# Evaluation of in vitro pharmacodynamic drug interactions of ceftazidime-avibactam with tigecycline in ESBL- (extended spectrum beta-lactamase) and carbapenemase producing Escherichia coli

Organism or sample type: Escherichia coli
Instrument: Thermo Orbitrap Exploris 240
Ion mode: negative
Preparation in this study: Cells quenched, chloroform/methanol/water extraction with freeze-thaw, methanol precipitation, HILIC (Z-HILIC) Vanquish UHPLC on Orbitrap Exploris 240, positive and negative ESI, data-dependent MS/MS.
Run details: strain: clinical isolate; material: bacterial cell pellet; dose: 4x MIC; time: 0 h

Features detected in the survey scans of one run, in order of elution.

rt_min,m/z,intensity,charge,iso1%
0.89,481.257,1.7e6,1,22
0.89,483.273,1.1e6,1,25
0.89,143.108,9.0e5,-,-
0.89,209.155,8.2e5,-,-
0.89,213.150,7.6e5,-,-
0.89,424.247,4.7e5,-,-
0.89,520.305,4.7e5,-,-
0.89,492.273,4.5e5,-,-
0.89,177.092,3.9e5,-,-
0.89,464.279,3.6e5,-,-
0.89,494.289,3.4e5,-,-
0.89,712.492,3.2e5,1,55
0.89,201.113,3.0e5,-,-
0.89,185.118,2.8e5,-,-
0.89,277.123,2.7e5,-,-
0.89,187.134,2.7e5,-,-
0.89,123.902,2.5e5,-,-
0.89,199.134,2.2e5,-,-
0.89,342.240,2.1e5,-,-
0.89,186.114,1.9e5,-,-
0.89,134.866,1.6e5,-,-
0.89,710.476,1.5e5,-,-
0.89,351.186,1.5e5,-,-
0.89,169.098,1.3e5,-,-
0.89,215.129,1.3e5,-,-
0.89,250.117,1.1e5,-,-
0.89,136.863,1.1e5,-,-
0.90,700.492,5.7e5,1,50
0.90,674.476,4.2e5,1,41
0.90,132.868,4.2e5,-,-
0.90,732.518,2.5e5,-,-
0.90,313.100,2.4e5,-,-
0.90,76.276,1.7e5,-,-
0.90,606.414,1.5e5,-,-
0.90,73.385,1.3e5,-,-
0.90,223.798,1.1e5,-,-
0.90,259.109,1.1e5,-,-
0.90,648.461,8.7e4,-,-
0.90,688.250,8.3e4,-,-
0.90,620.393,7.4e4,-,-
0.91,76.500,1.3e6,-,-
0.91,634.445,1.1e6,1,41
0.91,632.429,7.0e5,1,34
0.91,704.487,4.3e5,1,40
0.91,76.611,3.9e5,-,-
0.91,730.503,3.8e5,1,37
0.91,728.523,3.6e5,1,43
0.91,79.391,3.6e5,-,-
0.91,658.445,2.6e5,1,58
0.91,758.533,2.6e5,-,-
0.91,306.077,2.1e5,-,-
0.91,676.492,1.8e5,1,39
0.91,730.538,1.3e5,-,-
0.91,79.502,1.3e5,-,-
0.91,79.726,9.2e4,-,-
0.91,703.476,8.6e4,-,-
0.92,702.507,1.8e6,1,38
0.92,201.026,6.2e5,1,8
0.92,744.545,3.4e5,-,-
0.92,191.020,3.4e5,-,-
0.92,217.003,2.5e5,-,-
0.92,134.865,2.1e5,-,-
0.92,692.515,1.3e5,-,-
0.92,133.992,1.0e5,-,-
0.92,73.609,1.0e5,-,-
0.92,221.801,9.4e4,-,-
0.92,378.217,8.6e4,-,-
0.92,205.035,7.6e4,-,-
0.93,340.188,2.9e5,1,28
0.93,102.056,1.5e5,-,-
0.93,202.026,7.6e4,-,-
0.93,96.970,7.4e4,-,-
0.94,156.991,2.8e5,-,-
0.94,79.726,9.0e4,-,-
0.94,759.537,8.8e4,-,-
0.95,141.017,1.1e6,1,6
0.95,691.511,3.7e5,-,-
0.95,376.165,2.3e5,1,18
0.95,133.014,1.1e5,-,-
0.95,733.521,9.8e4,-,-
0.95,745.558,8.4e4,-,-
0.96,243.171,8.6e4,-,-
0.99,61.988,1.7e6,-,-
0.99,179.038,2.5e5,-,-
0.99,403.184,7.4e4,-,-
1.00,340.119,7.9e4,-,-
1.01,165.023,2.0e5,1,10
1.04,61.018,2.2e6,-,-
1.04,155.002,7.4e5,-,-
1.05,134.895,9.3e5,-,-
1.09,136.892,3.5e5,-,-
1.11,134.895,1.1e6,-,-
1.11,135.895,1.1e5,-,-
1.12,61.988,1.6e6,-,-
1.12,141.017,8.1e5,-,-
1.12,106.041,6.9e5,-,-
1.13,61.018,2.2e6,-,-
1.16,338.198,9.2e4,-,-
1.18,61.988,2.0e6,-,-
1.18,106.041,1.4e6,-,-
